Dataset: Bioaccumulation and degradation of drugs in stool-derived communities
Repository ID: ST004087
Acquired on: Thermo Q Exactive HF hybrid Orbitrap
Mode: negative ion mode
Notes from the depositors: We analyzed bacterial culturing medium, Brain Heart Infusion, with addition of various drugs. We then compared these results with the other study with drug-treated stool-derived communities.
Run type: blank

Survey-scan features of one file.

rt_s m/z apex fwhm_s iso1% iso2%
169 323.029 3.7e4 2 - -
169 353.025 2.9e4 8 - -
169 252.994 2.9e4 4 - -
169 256.980 2.8e4 3 - -
169 283.022 2.1e4 5 - -
169 288.983 1.9e5 2 - -
169 186.989 1.8e5 2 - -
169 130.047 1.6e5 2 - -
169 353.056 1.6e5 2 - -
169 248.922 1.5e5 4 - -
169 247.042 1.5e5 2 - -
169 263.058 1.4e5 2 - -
169 205.000 1.4e5 2 - -
169 207.023 1.3e5 2 - -
169 285.040 1.3e5 2 - -
169 291.006 1.3e5 3 - -
169 238.961 1.2e5 2 - -
169 375.038 1.1e5 2 - -
169 365.083 9.5e4 2 - -
169 231.999 9.1e4 4 - -
169 357.980 9.0e4 2 - -
169 300.961 6.5e4 2 - -
169 256.024 6.1e4 2 - -
169 202.997 6.0e4 3 - -
169 229.005 5.1e4 2 - -
169 231.918 4.8e4 3 - -
169 187.989 3.4e4 3 - -
169 194.900 3.2e4 11 - -
169 224.999 2.9e4 7 - -
170 316.977 1.5e5 2 - -
170 307.022 9.4e4 3 - -
170 250.990 7.5e4 2 - -
170 384.965 6.5e4 3 - -
170 235.003 4.1e4 7 - -
170 172.910 3.8e4 8 - -
170 265.980 3.4e4 2 - -
170 317.006 3.1e4 2 - -
170 214.033 2.8e4 3 - -
170 367.002 2.8e4 2 - -
170 390.931 2.8e4 2 - -
170 159.007 4.0e4 9 - -
170 108.045 3.1e4 4 - -
170 192.066 2.8e4 27 - -
170 173.965 2.7e4 11 - -
170 165.894 2.6e4 4 - -
170 289.012 2.5e4 10 - -
170 197.889 2.5e4 4 - -
170 90.999 2.1e4 3 - -
170 117.924 2.1e4 3 - -
170 155.865 2.0e4 4 - -
171 184.915 1.1e5 4 - -
171 215.877 1.1e5 7 - -
171 140.985 9.9e4 6 - -
171 294.831 4.2e4 5 - -
171 256.846 3.8e4 4 - -
171 248.887 3.3e4 5 - -
171 417.855 3.1e4 3 - -
171 174.887 3.1e4 5 - -
171 271.021 2.8e4 5 - -
171 172.941 2.8e4 4 - -
171 275.888 2.5e4 4 - -
171 151.039 2.5e4 6 - -
171 90.027 2.3e4 2 - -
171 191.014 2.0e4 2 - -
171 435.894 1.9e4 3 - -
171 113.007 2.0e5 11 - -
171 102.956 1.5e5 6 - -
171 240.911 1.0e5 6 - -
171 328.904 6.2e4 6 - -
171 408.823 5.7e4 5 - -
171 349.867 4.8e4 4 - -
171 316.875 4.1e4 3 - -
171 178.903 3.6e4 3 - -
171 384.936 3.0e4 3 - -
171 197.909 2.6e4 3 - -
171 330.899 2.6e4 4 - -
171 189.931 2.5e4 6 - -
171 291.896 2.3e4 6 - -
171 385.874 2.3e4 4 - -
171 474.834 2.0e4 2 - -
172 170.833 6.0e4 3 - -
172 386.841 6.0e4 6 - -
172 387.115 5.4e4 1 - -
172 160.841 4.8e4 5 - -
172 335.891 4.7e4 5 - -
172 191.932 3.9e4 6 - -
172 280.989 3.6e4 6 - -
172 172.830 3.6e4 3 - -
172 136.862 3.5e4 7 - -
172 255.822 3.4e4 5 - -
172 396.891 3.2e4 4 - -
172 275.906 3.2e4 6 - -
172 340.836 3.1e4 5 - -
172 325.862 2.8e4 3 - -
172 244.986 2.2e4 4 - -
172 337.030 2.1e4 6 - -
172 326.904 2.0e5 6 - -
172 180.899 1.2e5 6 - -
172 394.891 9.6e4 4 - -
172 316.948 8.7e4 4 - -
172 170.944 5.7e4 5 - -
172 162.838 5.4e4 5 - -
172 170.870 4.3e4 4 - -
172 472.834 3.7e4 2 - -
172 187.861 3.4e4 4 - -
172 315.833 3.1e4 4 - -
172 312.927 3.1e4 6 - -
172 462.878 3.0e4 3 - -
172 210.969 2.5e4 9 - -
172 192.900 2.5e4 5 - -
172 238.931 2.2e4 4 - -
172 136.909 6.1e4 5 - -
172 242.943 4.8e4 5 - -
172 239.903 3.0e4 7 - -
172 124.954 3.0e4 5 - -
172 388.842 2.8e4 6 - -
172 188.912 2.4e4 5 - -
172 343.894 2.4e4 3 - -
172 256.921 2.4e4 5 - -
172 242.873 2.3e4 9 - -
172 172.867 2.3e4 3 - -
172 89.925 2.1e4 6 - -
172 126.880 2.0e4 3 - -
172 147.938 2.0e4 4 - -
172 142.981 3.8e4 3 - -
172 168.836 3.8e4 4 - -
172 262.912 3.7e4 5 - -
173 129.975 2.2e5 6 - -
173 207.918 8.5e4 5 - -
173 134.864 7.1e4 8 - -
173 104.953 5.1e4 6 - -
173 121.943 4.0e4 5 - -
173 257.819 3.6e4 4 - -
173 87.924 2.7e4 7 - -
173 224.908 2.5e4 3 - -
173 182.896 5.1e4 3 - -
173 300.932 3.9e4 7 - -
173 346.056 3.4e4 4 - -
173 175.981 3.0e4 8 - -
173 90.999 2.8e4 8 - -
173 320.889 2.4e4 5 - -
173 303.896 2.4e4 4 - -
173 317.830 2.0e4 3 - -
173 190.880 2.0e4 7 - -
173 61.988 2.0e4 7 - -
173 304.875 3.1e4 6 - -
173 162.982 2.4e4 11 - -
173 290.854 2.1e4 4 - -
173 221.999 2.9e4 2 - -
173 110.024 2.6e4 7 - -
173 113.323 2.1e4 2 - -
173 333.018 1.9e4 12 - -
174 78.958 1.9e5 2 - -
174 91.019 8.7e4 12 - -
174 322.914 5.7e4 5 - -
174 222.915 3.2e4 5 - -
174 200.017 2.8e4 3 - -
174 239.015 2.3e4 8 - -
174 196.902 2.3e4 8 - -
174 306.824 1.9e4 5 - -
174 332.870 1.3e5 6 - -
174 254.927 1.1e5 5 - -
174 400.857 5.1e4 5 - -
174 156.925 4.2e4 7 - -
174 251.989 3.3e4 3 - -
174 301.906 3.0e4 4 - -
174 410.812 2.5e4 2 - -
174 112.003 2.3e4 10 - -
174 231.955 4.4e4 2 - -
175 236.887 7.0e4 8 - -
175 274.888 2.2e4 4 - -
175 161.935 2.2e4 2 - -
175 249.935 2.1e4 7 - -
175 154.928 1.2e5 8 - -
175 242.900 7.0e4 5 - -
175 310.887 5.1e4 6 - -
175 310.979 4.4e4 6 - -
175 373.873 3.3e4 7 - -
175 342.825 3.0e4 4 - -
175 322.840 2.6e4 5 - -
175 261.004 2.1e4 2 - -
175 264.882 2.2e5 6 - -
175 316.854 1.7e5 4 - -
175 284.916 1.3e5 6 - -
175 237.898 1.2e5 15 - -
175 338.836 4.8e4 3 - -
175 186.865 4.4e4 4 - -
175 384.841 4.4e4 3 - -
175 254.853 4.1e4 7 - -
175 296.820 3.7e4 5 - -
175 281.872 3.7e4 6 - -
175 334.870 3.7e4 6 - -
175 406.823 3.5e4 2 - -
175 306.898 3.3e4 3 - -
175 268.878 2.9e4 5 - -
175 348.843 2.7e4 2 - -
175 362.859 2.5e4 4 - -
175 249.019 2.3e4 6 - -
175 140.035 2.2e4 8 - -
176 314.906 2.0e5 3 - -
176 181.947 1.6e5 6 - -
176 336.888 1.3e5 4 - -
176 294.871 1.0e5 4 - -
176 434.865 6.2e4 2 - -
176 179.892 5.9e4 4 - -
176 152.904 5.7e4 5 - -
176 412.883 5.5e4 2 - -
176 352.903 5.4e4 3 - -
176 178.884 4.3e4 5 - -
176 404.875 3.8e4 2 - -
176 284.843 3.8e4 5 - -
176 368.825 3.2e4 2 - -
176 142.943 3.2e4 5 - -
176 311.851 3.1e4 5 - -
176 362.051 3.0e4 4 - -
176 267.010 2.8e4 5 - -
176 414.831 2.7e4 4 - -
176 208.947 2.7e4 5 - -
176 466.801 2.7e4 2 - -
176 248.910 2.4e4 3 - -
176 143.951 2.0e4 5 - -
176 198.917 8.8e4 5 - -
176 170.991 7.5e4 4 - -
176 292.924 6.4e4 3 - -
176 174.946 3.3e4 7 - -
176 444.820 3.3e4 1 - -
176 318.854 2.8e4 4 - -
176 281.026 2.4e4 6 - -
176 120.993 2.0e4 3 - -
176 156.900 1.9e4 3 - -
176 210.962 1.6e5 3 - -
176 231.866 5.1e4 5 - -
176 197.895 4.5e4 5 - -
176 202.997 4.4e4 5 - -
176 346.843 4.2e4 4 - -
176 496.062 4.1e4 3 - -
176 248.866 2.4e4 2 - -
176 180.930 2.3e4 7 - -
176 237.036 2.1e4 3 - -
177 326.079 1.0e5 2 - -
177 159.965 6.5e4 3 - -
177 394.066 5.9e4 2 - -
177 265.126 4.2e4 2 - -
177 430.022 3.9e4 2 - -
177 231.999 3.5e4 3 - -
177 142.974 2.7e4 9 - -
177 282.074 2.7e4 3 - -
177 173.009 2.4e4 3 - -
177 173.104 1.5e5 3 - -
177 316.123 1.4e5 2 - -
177 398.084 1.3e5 2 - -
177 88.987 1.1e5 7 - -
177 376.102 1.1e5 2 - -
177 154.062 1.1e5 4 - -
177 368.095 1.1e5 2 - -
177 361.304 8.9e4 1 - -
177 280.074 7.4e4 2 - -
177 459.281 7.1e4 1 - -
177 378.050 7.0e4 2 - -
177 247.129 7.0e4 2 - -
177 277.119 6.6e4 2 - -
177 383.286 6.1e4 1 - -
177 181.145 5.7e4 2 - -
177 299.101 4.7e4 2 - -
177 132.946 4.7e4 3 - -
177 238.107 4.6e4 2 - -
177 474.079 4.3e4 2 - -
177 420.066 4.1e4 2 - -
177 328.079 3.9e4 3 - -
177 98.973 3.8e4 4 - -
177 137.120 3.7e4 2 - -
177 178.135 3.4e4 2 - -
177 320.066 3.1e4 2 - -
177 357.137 3.0e4 2 - -
177 164.035 3.0e4 6 - -
177 122.032 3.0e4 4 - -
177 241.092 2.7e4 3 - -
177 165.040 2.7e4 4 - -
177 391.040 2.5e4 3 - -
177 355.020 2.4e4 10 - -
177 154.974 2.3e4 3 - -
177 249.942 2.2e4 3 - -
177 112.040 2.0e4 14 - -
178 147.029 1.8e5 3 - -
178 111.008 1.5e5 4 - -
178 133.013 1.4e5 3 - -
178 243.144 6.8e4 2 - -
178 434.229 6.6e4 1 - -
178 294.142 6.3e4 2 - -
178 231.996 5.6e4 8 - -
178 216.125 5.4e4 2 - -
178 436.229 3.8e4 2 - -
178 165.019 3.7e4 6 - -
178 384.111 3.5e4 2 - -
178 441.019 3.2e4 2 - -
178 363.876 2.7e4 5 - -
178 124.954 2.6e4 4 - -
178 189.940 2.2e4 3 - -
178 261.073 2.2e4 3 - -
178 194.900 2.0e4 5 - -
178 287.033 2.0e4 4 - -
178 340.082 2.3e5 2 - -
178 351.050 1.3e5 2 - -
178 140.985 1.0e5 9 - -
178 367.066 9.6e4 2 - -
178 149.007 8.1e4 3 - -
178 286.951 7.3e4 3 - -
178 289.124 5.4e4 2 - -
178 231.869 4.4e4 6 - -
178 403.022 4.2e4 2 - -
178 238.126 3.7e4 1 - -
178 419.037 3.6e4 2 - -
178 145.098 3.5e4 2 - -
178 273.943 3.2e4 5 - -
178 208.973 3.1e4 6 - -
178 373.032 3.1e4 1 - -
178 293.049 3.1e4 2 - -
178 289.050 3.0e4 2 - -
178 321.018 3.0e4 4 - -
178 135.029 2.6e4 2 - -
178 163.024 2.3e4 2 - -
178 337.030 2.1e4 3 - -
178 85.029 2.0e4 2 - -
178 349.013 1.9e4 8 - -
178 221.136 1.5e5 2 - -
178 118.926 1.1e5 10 - -
178 407.229 7.4e4 2 - -
178 461.202 6.2e4 1 - -
178 236.071 5.7e4 2 - -
178 475.216 3.8e4 1 - -
178 301.012 2.9e4 9 - -
178 297.084 2.9e4 2 - -
178 61.988 2.6e4 3 - -
178 178.050 2.1e4 14 - -
178 409.230 1.1e5 2 - -
178 362.876 9.5e4 5 - -
178 405.022 6.0e4 3 - -
178 411.225 4.8e4 2 - -
178 477.217 4.2e4 2 - -
178 343.021 2.9e4 3 - -
178 94.029 2.1e4 2 - -
179 369.067 1.3e5 2 - -
179 303.075 1.3e5 2 - -
179 353.051 7.6e4 2 - -
179 307.045 6.2e4 2 - -
179 375.032 4.9e4 2 - -
179 407.017 4.0e4 3 - -
179 355.046 3.7e4 1 - -
179 421.038 3.0e4 1 - -
179 323.014 2.5e4 12 - -
179 255.074 2.4e4 2 - -
179 373.011 2.3e4 2 - -
179 197.909 2.2e4 6 - -
179 305.072 2.2e4 2 - -
179 371.062 3.9e4 2 - -
179 449.009 3.1e4 2 - -
179 61.978 2.9e4 11 - -
179 92.928 9.4e4 4 - -
179 102.933 8.9e4 3 - -
179 196.921 3.7e4 5 - -
179 344.851 3.5e4 2 - -
179 150.934 3.0e4 5 - -
179 488.788 2.3e4 2 - -
179 298.867 2.2e4 3 - -
180 90.933 2.2e5 4 - -
180 340.860 1.4e5 2 - -
180 342.855 1.1e5 3 - -
180 200.890 1.1e5 4 - -
180 262.912 9.3e4 5 - -
180 89.925 8.5e4 3 - -
180 148.938 7.9e4 5 - -
180 390.842 6.2e4 3 - -
180 296.872 5.8e4 4 - -
180 346.826 5.4e4 2 - -
180 348.821 4.1e4 3 - -
180 104.928 4.0e4 3 - -
180 150.916 3.9e4 3 - -
180 392.838 3.9e4 3 - -
180 174.863 3.4e4 5 - -
180 188.866 3.2e4 5 - -
180 250.866 1.9e4 4 - -
180 260.916 2.2e5 4 - -
180 156.900 6.2e4 4 - -
180 408.847 4.7e4 2 - -
180 388.842 4.7e4 5 - -
180 344.825 4.4e4 4 - -
180 136.894 4.0e4 2 - -
180 410.842 3.7e4 3 - -
180 91.920 3.4e4 3 - -
180 163.913 3.0e4 6 - -
180 211.914 2.7e4 3 - -
180 119.907 2.6e4 7 - -
180 244.900 2.6e4 2 - -
180 277.906 2.4e4 3 - -
180 474.834 2.0e4 6 - -
180 215.885 2.0e4 4 - -
180 476.833 2.0e4 4 - -
180 154.904 1.4e5 4 - -
180 266.882 1.3e5 5 - -
180 328.904 1.1e5 5 - -
